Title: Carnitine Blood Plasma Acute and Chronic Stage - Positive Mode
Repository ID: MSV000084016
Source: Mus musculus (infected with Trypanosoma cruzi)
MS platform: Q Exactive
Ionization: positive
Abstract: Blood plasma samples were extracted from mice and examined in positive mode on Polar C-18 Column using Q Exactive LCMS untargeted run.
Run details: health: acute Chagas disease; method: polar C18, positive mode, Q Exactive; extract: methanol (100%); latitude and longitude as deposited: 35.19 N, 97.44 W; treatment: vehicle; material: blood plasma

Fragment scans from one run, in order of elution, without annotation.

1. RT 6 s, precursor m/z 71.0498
52.160	12
53.003	27
53.039	167
71.050	999

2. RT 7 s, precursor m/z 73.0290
53.039	44
55.019	40
55.055	999
58.042	38
73.029	796

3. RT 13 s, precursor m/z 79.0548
53.039	153
56.966	999
57.936	456
58.505	49
67.511	153
70.934	59
72.938	228
73.938	122
74.938	542
76.516	167
77.013	36
79.055	494

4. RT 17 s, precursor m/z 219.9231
71.056	30
82.945	999
87.977	201
90.977	89
91.980	115
159.051	243
160.035	53
177.061	695
203.040	109

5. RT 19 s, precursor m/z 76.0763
58.030	119
58.066	999
59.074	797
76.076	433

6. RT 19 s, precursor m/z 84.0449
56.050	203
84.045	999

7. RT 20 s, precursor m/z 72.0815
53.039	47
55.019	50
55.055	999
56.050	46
57.058	268
72.081	961

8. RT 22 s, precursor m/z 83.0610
55.019	13
55.055	179
56.050	21
71.030	83
83.061	999

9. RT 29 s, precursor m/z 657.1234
62.982	77
117.875	53
120.003	244
174.013	115
189.025	771
217.056	238
220.998	93
223.012	88
225.025	107
239.038	68
254.024	48
254.053	46
254.983	279
257.050	49
268.082	54
273.045	97
300.057	226
301.040	383
305.017	52
318.066	416
332.028	85
350.039	204
352.053	87
384.027	350
399.034	56
528.078	432
626.294	60
657.125	999

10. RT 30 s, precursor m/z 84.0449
56.050	205
84.045	999

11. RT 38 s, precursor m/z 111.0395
55.055	38
68.050	31
83.050	32
83.061	74
87.005	36
88.005	999
94.029	40
97.010	559
106.015	41

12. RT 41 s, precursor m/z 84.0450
56.050	201
84.045	999

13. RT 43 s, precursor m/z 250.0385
56.966	168
136.062	999
176.038	35
178.054	51
222.044	218
224.927	36
226.923	65
240.054	72
250.039	56

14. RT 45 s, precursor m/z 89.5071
55.935	46
72.081	165
72.938	261
77.999	149
87.005	999

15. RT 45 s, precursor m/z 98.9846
56.965	11
71.050	12
72.938	40
77.999	34
87.004	268
88.005	44
90.948	22
96.010	32
97.010	30
98.985	999

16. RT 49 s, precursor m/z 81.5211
56.966	999
79.018	46
79.055	85

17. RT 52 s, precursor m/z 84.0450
56.050	188
84.045	999

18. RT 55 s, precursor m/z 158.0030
78.998	239
97.008	677
106.992	640
111.969	67
125.003	999

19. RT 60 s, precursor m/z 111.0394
78.999	43
87.005	50
88.005	999
97.010	623
106.015	34

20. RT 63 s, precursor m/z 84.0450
56.050	193
84.045	999

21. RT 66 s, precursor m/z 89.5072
55.935	47
72.081	63
72.938	251
77.999	140
87.005	999

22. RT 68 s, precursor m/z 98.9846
56.966	21
72.938	112
77.999	78
87.005	628
88.005	154
90.948	55
96.010	70
97.010	77
98.985	999

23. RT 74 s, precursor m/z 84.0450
56.050	181
72.029	7
84.045	999

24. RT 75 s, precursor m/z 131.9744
78.998	45
80.993	48
86.097	241
90.904	162
97.008	139
99.004	565
104.009	42
122.019	999

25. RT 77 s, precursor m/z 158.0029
78.998	228
97.008	669
106.992	633
111.969	74
125.003	999

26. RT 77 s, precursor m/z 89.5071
55.935	44
72.081	90
72.938	272
77.999	151
87.004	999

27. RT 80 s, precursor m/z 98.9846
56.966	28
71.050	24
72.938	114
77.999	111
87.005	691
88.005	175
90.948	65
96.010	65
97.010	82
98.985	999

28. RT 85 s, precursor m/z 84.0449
56.050	205
84.045	999

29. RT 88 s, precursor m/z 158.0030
78.998	252
97.008	680
106.992	642
111.969	66
125.003	999

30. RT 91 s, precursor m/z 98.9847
56.965	29
71.050	20
72.938	102
77.999	86
87.005	656
88.005	146
90.948	60
96.010	98
97.010	89
98.985	999
